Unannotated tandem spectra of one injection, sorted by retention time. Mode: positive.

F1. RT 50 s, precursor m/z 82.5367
intense (above 33% of base peak): 82.5361; 80.0342

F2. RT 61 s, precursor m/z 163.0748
intense (above 33% of base peak): 163.0717; 129.0753; 125.9865; 105.0332; 102.0915; 99.0871
moderate (8-33%): 155.0782; 146.1168; 145.0854; 145.0399; 143.9956; 129.0573; 128.0183; 127.0777; 127.0418; 126.0445; 121.9826; 120.9857; 117.0347; 115.0199; 110.0082; 105.0531; 98.0333; 83.9860
faint (below 8%): 147.0289

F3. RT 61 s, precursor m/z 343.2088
intense (above 33% of base peak): 183.0994; 163.0748
moderate (8-33%): 184.1019; 181.0888; 157.0831; 105.0334
faint (below 8%): 323.1672; 297.0762; 297.0316; 269.0392; 263.0927; 262.1327; 258.0741; 256.9704; 229.0909; 225.1089; 211.0999; 207.1175; 201.1104; 182.0902; 177.1319; 165.0843; 164.0836; 137.0914; 133.1013; 132.1015; 129.0573; 127.8385

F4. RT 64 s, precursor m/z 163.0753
intense (above 33% of base peak): 163.0771; 105.0328
moderate (8-33%): 154.0821; 150.1838; 146.0614; 143.0668; 139.9878; 137.0541; 135.0762; 135.0000; 127.1135; 127.0754; 126.0958; 121.9825; 120.0778; 117.0669; 103.0901; 93.0249
faint (below 8%): 136.9494

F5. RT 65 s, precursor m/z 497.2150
intense (above 33% of base peak): 337.1038
moderate (8-33%): 365.1361; 339.1128; 338.1093
faint (below 8%): 452.0215; 427.0567; 381.0956; 367.1433; 366.1454; 345.1924; 338.1601; 335.0343; 328.0093; 325.0899; 317.1195; 298.0706; 297.1516; 285.0512; 263.1281; 261.1121; 241.0842; 229.0931; 209.0858; 185.0777; 183.0941; 154.0649; 150.9180; 142.9409

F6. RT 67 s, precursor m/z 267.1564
intense (above 33% of base peak): 267.1578
moderate (8-33%): 263.0379; 251.0147; 250.0645; 249.1475; 247.1622; 245.0853; 240.0514; 239.1468; 227.1226; 221.1706; 220.0634; 219.0754; 209.1155; 209.0868; 202.0757; 197.0828; 171.1149; 161.1418; 159.1018; 153.0536; 151.1160; 149.0606; 139.0769; 132.1010; 131.9732; 125.0312; 106.9545

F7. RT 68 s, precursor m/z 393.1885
intense (above 33% of base peak): 233.0781
moderate (8-33%): 313.0842; 261.1096; 234.0813; 233.1270; 183.0992
faint (below 8%): 351.0351; 347.1859; 345.1295; 345.0446; 323.1600; 274.0672; 261.0268; 260.9946; 255.0176; 251.0367; 232.9896; 231.0870; 229.0980; 225.1377; 222.8796; 214.9973; 211.0978; 199.0831; 184.1042; 181.1011; 181.0774; 132.1056

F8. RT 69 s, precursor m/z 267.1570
intense (above 33% of base peak): 267.1574
moderate (8-33%): 256.1140; 251.1722; 251.0683; 249.1046; 248.1257; 241.9956; 237.1039; 232.1409; 231.1335; 226.1381; 223.1498; 221.0701; 217.0747; 210.0825; 191.1589; 179.0844; 159.0241; 157.0833; 157.0176; 144.0100; 136.0716; 131.0818; 113.0733; 109.1032; 95.0858; 83.8658; 82.9454

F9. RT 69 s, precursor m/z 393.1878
intense (above 33% of base peak): 233.0790
moderate (8-33%): 261.1096; 234.0843; 183.0980; 181.0842
faint (below 8%): 390.1792; 357.1908; 357.0067; 341.2520; 323.1708; 295.1027; 263.1346; 261.0686; 247.1091; 239.1283; 231.1697; 231.0851; 221.0849; 218.9561; 201.0005; 185.0467; 184.1052; 179.0818; 177.0870; 157.0849; 149.0242; 115.1137; 80.9444

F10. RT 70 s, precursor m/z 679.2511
intense (above 33% of base peak): 365.1339; 337.1065
moderate (8-33%): 541.0567; 479.2608; 373.0631; 367.1387; 366.1406; 349.0329; 347.0563; 338.1104; 335.9847; 296.9906; 280.8816; 280.0793; 191.0105
faint (below 8%): 633.1541; 626.7630; 521.1349; 423.0365; 365.7680; 341.1272; 281.0682; 261.1104; 217.0425; 211.0950; 199.0691; 185.0792; 169.1031

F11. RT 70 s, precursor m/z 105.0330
intense (above 33% of base peak): 105.0324
moderate (8-33%): 95.0471

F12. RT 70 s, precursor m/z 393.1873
intense (above 33% of base peak): 233.0791
moderate (8-33%): 349.1073; 345.1667; 309.1520; 261.1080; 235.0595; 234.1259; 234.0818; 227.1286; 227.0897; 223.1025; 183.0984; 181.0852; 160.9955; 137.0984
faint (below 8%): 345.2220; 327.1783; 303.1577; 285.1252; 240.0391; 235.0953; 220.1372; 215.0849; 177.0473; 175.1323; 163.0780; 110.1000; 80.9444

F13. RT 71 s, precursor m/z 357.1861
intense (above 33% of base peak): 355.2838; 223.0998; 199.0913; 197.0783; 195.0640; 183.0978; 163.0771; 157.0842
moderate (8-33%): 355.1987; 355.1359; 340.1953; 340.1624; 298.0844; 288.1170; 277.0636; 257.1139; 253.0123; 237.1774; 230.0830; 225.1096; 196.1045; 184.1068; 181.0932; 144.8605; 132.1011; 105.0939; 105.0327; 104.9106

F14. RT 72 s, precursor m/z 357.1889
intense (above 33% of base peak): 355.2874; 225.1075; 223.0942; 184.1037; 183.0990; 163.0766; 157.0830; 105.0369
moderate (8-33%): 355.2135; 355.1311; 339.1657; 337.1465; 323.1707; 297.0796; 272.0143; 271.0906; 265.0890; 251.0631; 217.0910; 214.1296; 202.0078; 200.0956; 196.1016; 196.0766; 195.0925; 158.0883; 155.1079; 99.0891

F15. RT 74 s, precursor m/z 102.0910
intense (above 33% of base peak): 102.0893
moderate (8-33%): 97.0262; 88.0243

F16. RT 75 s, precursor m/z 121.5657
intense (above 33% of base peak): 110.0123; 109.0615; 107.0901; 105.0673; 97.0301; 93.0690; 80.9479
moderate (8-33%): 79.0508

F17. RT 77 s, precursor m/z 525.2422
intense (above 33% of base peak): 365.1362
moderate (8-33%): 445.1292; 424.4969; 387.1534; 368.1034; 367.3830; 367.1514; 366.1443; 365.0853; 338.1047; 337.1044; 315.1943; 291.0392; 282.2255; 261.1004; 249.1566; 249.0782; 229.0373; 211.0948; 197.0854; 183.1047; 160.9953
faint (below 8%): 469.1960; 425.1074; 374.0578; 372.9974; 365.0132; 209.0779

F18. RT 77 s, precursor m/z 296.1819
intense (above 33% of base peak): 183.0999
moderate (8-33%): 279.1516; 279.0885; 275.0980; 268.8955; 260.9977; 259.0360; 257.2443; 257.0371; 251.0995; 236.0579; 213.1068; 210.0218; 209.1182; 205.9681; 182.0867; 182.0599; 181.0835; 179.0736; 175.0715; 161.0583; 141.0907; 125.0333; 108.0425; 99.0969; 99.0297
faint (below 8%): 178.9991; 166.0869

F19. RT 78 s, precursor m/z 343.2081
intense (above 33% of base peak): 183.0990; 163.0758
moderate (8-33%): 184.1034; 164.0797; 105.0340
faint (below 8%): 157.0833; 132.0996

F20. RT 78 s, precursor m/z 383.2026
intense (above 33% of base peak): 225.1088; 223.0941; 183.0990
moderate (8-33%): 374.2617; 367.0784; 355.1048; 315.2368; 311.1210; 304.1238; 255.0492; 249.0593; 239.0728; 237.0119; 227.1194; 226.1140; 225.0696; 224.0905; 221.0775; 203.0261; 199.0998; 197.0798; 181.0796; 177.0392; 168.1118; 165.0945; 152.1292; 143.1063; 125.8727

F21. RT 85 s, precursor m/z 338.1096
intense (above 33% of base peak): 338.1107; 183.0989
moderate (8-33%): 292.1702; 265.1120; 256.0825; 245.0949; 225.1124; 223.0906; 206.0919; 206.0542; 200.0774; 181.0854; 179.0630; 176.0385; 171.0787; 154.9101; 143.1027; 139.1216; 105.0329
faint (below 8%): 309.0668; 299.0078; 285.0650; 271.0844; 250.0491; 213.0812; 207.0998; 195.0594; 188.0742

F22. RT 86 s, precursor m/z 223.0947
intense (above 33% of base peak): 223.0969
moderate (8-33%): 221.0850; 207.0368; 197.1080; 193.0573; 183.1063; 173.1602; 157.0849; 145.0113; 143.1098; 124.0817; 113.0649; 88.0790; 87.0392
faint (below 8%): 218.0835; 207.9244; 205.1221; 195.1177; 189.0896; 187.0369; 181.1815; 173.0786; 145.0281; 139.9598; 123.0807; 119.0477; 105.0328

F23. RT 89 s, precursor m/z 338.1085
intense (above 33% of base peak): 338.1066; 183.0991
moderate (8-33%): 333.2578; 323.7681; 297.1587; 279.0769; 276.0291; 267.0509; 258.1702; 258.0552; 249.1006; 225.1121; 224.0774; 223.0965; 222.9006; 215.0238; 207.0826; 206.0940; 199.0805; 184.1131; 181.0820; 180.0911; 179.1032; 179.0080; 178.1733; 177.0527; 123.1182; 113.0226

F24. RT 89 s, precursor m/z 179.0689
intense (above 33% of base peak): 179.0682; 171.0884; 143.1093; 125.0966
moderate (8-33%): 170.0791; 162.0769; 159.0719; 157.0526; 153.0748; 153.0182; 152.1024; 147.0315; 144.0769; 138.0974; 137.0723; 136.0485; 135.0861; 133.1726; 126.0938; 119.0498; 106.0724; 98.9705; 97.1037
faint (below 8%): 150.0111; 123.0410

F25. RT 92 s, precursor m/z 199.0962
intense (above 33% of base peak): 199.0942; 181.0846; 179.0658; 123.0806; 110.8731; 107.0861; 97.0634; 93.0691
moderate (8-33%): 190.0995; 183.1018; 180.0780; 178.0724; 177.0843; 164.0669; 163.0787; 156.0700; 153.0944; 146.0280; 143.1073; 140.0468; 139.0746; 135.0800; 129.0392; 128.0701; 123.9820; 118.0455; 111.0825; 109.1052

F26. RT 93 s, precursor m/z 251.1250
intense (above 33% of base peak): 251.1268; 245.1133; 235.0880; 233.0625; 231.0881; 229.0860; 219.9779; 217.1391; 215.1227; 207.0996; 206.0710; 203.0857; 193.1179; 189.0321; 183.0962; 173.1308; 167.1108; 166.0768; 163.0754; 143.1062; 137.0605; 125.0947
moderate (8-33%): 245.0448; 235.1703; 217.0501; 198.1250; 191.9374; 191.0599

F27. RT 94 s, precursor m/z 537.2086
intense (above 33% of base peak): 337.1049
moderate (8-33%): 512.0177; 411.2347; 374.1735; 365.1882; 365.1300; 353.0813; 340.0999; 338.1056; 337.9771; 337.1565; 333.1995; 326.9662; 319.2199; 295.0958; 261.0814; 252.2476; 250.0048; 246.0665; 241.0471; 233.0504; 231.0730; 225.1467; 225.1092; 223.0844; 189.0867; 184.0988; 141.1026

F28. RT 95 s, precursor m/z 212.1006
intense (above 33% of base peak): 149.0595; 105.0335
moderate (8-33%): 150.0625
faint (below 8%): 195.1095; 171.0993; 165.0620; 155.1252; 155.0690; 151.0328; 149.0897; 109.0803; 106.0373

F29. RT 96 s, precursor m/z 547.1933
intense (above 33% of base peak): 337.1052
moderate (8-33%): 339.1122; 338.1075; 233.0776
faint (below 8%): 353.1187; 337.1599; 336.1778; 281.0981; 243.0356; 234.0845; 232.9259; 226.0453

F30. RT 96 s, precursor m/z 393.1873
intense (above 33% of base peak): 233.0791
moderate (8-33%): 234.0809; 233.1280
faint (below 8%): 339.1218; 262.1230; 261.1158; 259.1066; 253.0723; 241.0965; 238.0781; 235.1248; 230.1643; 216.1239; 213.1127; 211.0921; 207.0595; 197.1302; 195.0758; 189.0375; 188.2185; 183.1073; 181.0847; 175.0454; 171.1071; 132.0988; 97.9624

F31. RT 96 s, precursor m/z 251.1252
intense (above 33% of base peak): 251.1226
moderate (8-33%): 249.1474; 242.1316; 234.1228; 225.0810; 220.1135; 217.0512; 216.9722; 211.1238; 209.0781; 205.0564; 199.0522; 197.1162; 191.0984; 189.0403; 183.0993; 161.1014; 157.0150; 149.0945; 149.0678; 137.8372; 118.0844; 105.0275; 99.0792; 97.0987; 97.0321; 90.9734; 82.0264

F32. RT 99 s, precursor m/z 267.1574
intense (above 33% of base peak): 267.1572
moderate (8-33%): 260.9789; 251.2449; 245.0668; 245.0108; 234.9998; 232.1380; 227.0898; 226.0665; 213.0462; 209.0809; 207.1427; 199.0047; 187.0832; 183.0953; 181.0852; 167.0827; 151.0721; 145.0185; 143.1050; 141.0862; 132.0920; 129.0506; 112.0989; 111.0449; 105.0308; 95.0510; 88.9636

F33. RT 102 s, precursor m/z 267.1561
intense (above 33% of base peak): 267.1559
moderate (8-33%): 251.1688; 249.1493; 247.1057; 238.0473; 235.9999; 226.0900; 223.1406; 223.0931; 221.0492; 213.1300; 213.0400; 199.1446; 199.0324; 192.1053; 189.1330; 188.1529; 181.0822; 178.9619; 175.0821; 168.0550; 155.1177; 151.0742; 147.0288; 135.0785; 110.0581; 105.0327; 95.0508

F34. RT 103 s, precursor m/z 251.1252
intense (above 33% of base peak): 251.1276; 209.0660
moderate (8-33%): 233.1394; 232.0982; 211.1409; 209.0405; 207.0364; 205.0795; 201.0961; 199.0997; 191.0817; 191.0322; 181.1196; 180.0805; 177.0841; 159.1392; 153.1311; 129.0662; 118.0907; 117.1034; 114.0454; 111.9809; 107.0859
faint (below 8%): 245.0756

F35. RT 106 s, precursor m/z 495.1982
intense (above 33% of base peak): 337.1046
moderate (8-33%): 338.1093; 281.1037; 185.0806
faint (below 8%): 418.1405; 395.1264; 339.1143; 337.1669; 317.1319; 312.1003; 299.1123; 295.1154; 283.1585; 283.1048; 282.1144; 253.1040; 229.0499; 227.1256; 223.0963; 215.9398; 209.0801; 200.0913; 182.0950; 142.8696; 133.0484; 125.0601; 110.0687; 97.0302

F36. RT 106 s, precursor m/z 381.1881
intense (above 33% of base peak): 225.1087; 223.0946; 221.0775; 181.0842
moderate (8-33%): 363.3255; 347.0045; 345.1311; 333.2431; 255.1542; 241.0932; 239.0884; 237.0763; 230.0649; 227.1256; 226.1082; 197.1191; 195.0666; 185.0374; 184.1033; 183.0995; 182.0896; 170.0945; 167.1031; 165.0920; 155.0733; 143.0407; 139.0417; 81.0374

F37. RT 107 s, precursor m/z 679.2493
intense (above 33% of base peak): 365.1354; 337.1022
moderate (8-33%): 366.1390; 338.1055
faint (below 8%): 630.2765; 599.9492; 544.0896; 433.0713; 373.0939; 372.8405; 367.1435; 366.2071; 365.0820; 365.0350; 364.9529; 339.1440; 337.2430; 327.1388; 326.2119; 295.0447; 280.0561; 279.0690; 269.1339; 253.0882; 181.0611; 169.0462; 165.0895; 116.0776

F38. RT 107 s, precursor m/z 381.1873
intense (above 33% of base peak): 225.1095; 223.0947
moderate (8-33%): 365.1314; 333.2540; 293.1296; 267.0508; 261.1650; 255.0907; 255.0527; 250.1275; 246.0042; 232.1167; 225.0720; 222.0811; 221.1322; 221.0772; 216.0743; 213.1680; 213.1346; 212.0897; 200.0632; 195.0621; 183.1048; 181.0819; 173.0655; 171.0760; 164.9261; 155.0733

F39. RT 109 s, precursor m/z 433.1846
intense (above 33% of base peak): 261.1089; 233.0784; 223.0950
moderate (8-33%): 431.2598; 404.1309; 369.9100; 366.1386; 281.1349; 269.1045; 265.1433; 263.1236; 253.9301; 251.1075; 239.0744; 235.0911; 234.0833; 227.1000; 226.1119; 225.1093; 219.0326; 207.0997; 205.0793; 186.1056; 168.0784; 143.1002; 140.0092; 118.0919; 97.0262

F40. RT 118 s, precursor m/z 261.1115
intense (above 33% of base peak): 261.1100
moderate (8-33%): 245.1380; 243.1239; 231.9893; 230.0767; 227.1266; 225.1474; 225.0758; 221.0779; 209.1175; 207.1368; 198.0885; 192.1218; 191.0998; 183.0906; 181.0769; 177.1318; 177.0974; 171.1025; 167.1054; 149.1381; 144.1697; 143.1072; 125.0577; 107.0160; 100.0451; 97.0614; 84.9688

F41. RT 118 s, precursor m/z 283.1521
intense (above 33% of base peak): 283.1512; 265.1468
moderate (8-33%): 267.1621; 267.0797; 263.1602; 263.0893; 240.1559; 239.0974; 225.1119; 224.0968; 223.2416; 223.0925; 219.9718; 205.1274; 204.1095; 201.1075; 193.1564; 179.0550; 177.1199; 166.9822; 165.0536; 161.0583; 123.0849; 123.0364; 111.0782; 99.0424; 98.0234; 84.0798

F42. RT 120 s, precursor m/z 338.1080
intense (above 33% of base peak): 338.1084; 223.0933
moderate (8-33%): 336.0684; 335.6822; 290.1482; 267.0506; 265.1369; 264.1125; 241.0378; 238.1456; 229.1130; 227.0955; 207.1396; 207.0538; 198.8979; 195.0147; 171.1044; 170.2034; 168.0757; 161.0559; 157.0843; 153.0949; 149.0605; 143.1073; 123.0387; 100.0750; 97.0595; 88.0471

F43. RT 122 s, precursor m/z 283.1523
intense (above 33% of base peak): 283.1509
moderate (8-33%): 279.8665; 273.9555; 267.1580; 267.1218; 265.1464; 264.1223; 231.1124; 225.0752; 223.0948; 209.0798; 204.0785; 203.0575; 202.0814; 181.0905; 153.0628
faint (below 8%): 250.0913; 233.1051; 231.1728; 209.0121; 191.1067; 181.0530; 147.9874; 139.0629; 135.1180; 125.0623; 123.0851; 111.0804

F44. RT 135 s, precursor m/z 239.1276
intense (above 33% of base peak): 239.1257; 223.1344; 163.0753; 105.0315
moderate (8-33%): 229.0728; 223.2032; 222.1206; 222.0850; 211.1268; 203.1679; 203.1300; 195.0929; 191.0517; 181.0853; 178.0273; 175.1143; 165.0129; 164.0770; 155.1129; 153.0895; 142.0369; 123.0802; 121.0637; 107.0490; 99.0414; 97.0659; 95.0839; 95.0529

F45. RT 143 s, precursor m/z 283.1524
intense (above 33% of base peak): 283.1524
moderate (8-33%): 281.1355; 265.1432; 223.0908; 183.1030; 123.0789; 109.0651; 105.0694; 99.0429; 95.0488
faint (below 8%): 268.0814; 267.1609; 249.1114; 246.1462; 244.0749; 225.1098; 210.1170; 205.0877; 195.0975; 175.1427; 171.1149; 167.1058; 167.0799; 165.0894; 163.1070; 121.0797; 95.0858; 85.0991

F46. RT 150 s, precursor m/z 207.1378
intense (above 33% of base peak): 207.1397
moderate (8-33%): 192.1147; 191.1472; 175.0664; 166.1203; 165.0920; 163.1109; 151.1122; 151.0751; 149.0955; 149.0604; 143.1043; 137.0970; 137.0611; 136.0854; 125.0959; 125.0600; 123.0832; 121.1104; 119.0883; 113.0627; 111.0448; 107.0870; 101.0597; 99.0416; 98.0569; 97.9467; 95.0490

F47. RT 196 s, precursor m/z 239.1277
intense (above 33% of base peak): 239.1247; 223.1380; 223.0985; 221.1495; 221.1196; 221.0925; 219.0150; 205.1192; 205.0853; 191.1177; 181.0825; 181.0370; 179.0739; 163.0761; 163.0247; 152.0558; 149.0606; 141.0909; 139.1112; 135.1156; 133.1037; 133.0867; 129.0777; 123.0857; 113.0606; 109.0990; 105.0331; 95.0862

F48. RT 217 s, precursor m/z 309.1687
intense (above 33% of base peak): 309.1677; 293.2112; 291.1940
moderate (8-33%): 292.1972; 291.1200; 275.2023; 275.1667; 274.1929; 273.1831; 255.1715; 215.1430; 209.1541; 209.1158; 205.1165; 181.1308; 171.1217; 155.1057; 153.0880; 143.1027; 137.0953; 135.0804; 127.1124; 125.0927; 123.0424; 121.0646; 101.0601; 99.0421; 95.0859

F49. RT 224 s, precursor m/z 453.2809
intense (above 33% of base peak): 453.2832; 451.2642
moderate (8-33%): 245.1140; 233.0781; 227.1263
faint (below 8%): 451.3218; 437.1860; 436.2669; 435.2714; 435.2483; 434.2495; 419.2375; 417.2636; 352.1927; 323.1777; 291.2009; 289.1790; 281.1380; 225.1117; 215.1371; 199.1013; 195.1055; 171.1018; 158.0779; 123.0474; 121.1059; 99.0423; 95.0861

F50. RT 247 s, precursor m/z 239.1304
intense (above 33% of base peak): 163.0773; 105.0342
moderate (8-33%): 164.0793; 117.0909
faint (below 8%): 239.1287

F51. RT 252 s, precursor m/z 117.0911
intense (above 33% of base peak): 75.0364

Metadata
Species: Homo sapiens
Acquired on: maXis
Preparation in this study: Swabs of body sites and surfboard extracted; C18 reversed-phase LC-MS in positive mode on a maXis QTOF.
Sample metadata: method: C18 reversed phase, positive mode, maXis; material: surfboard surface swab
Title: Surferbiome Ireland
Keywords: surfer, american gut
MassIVE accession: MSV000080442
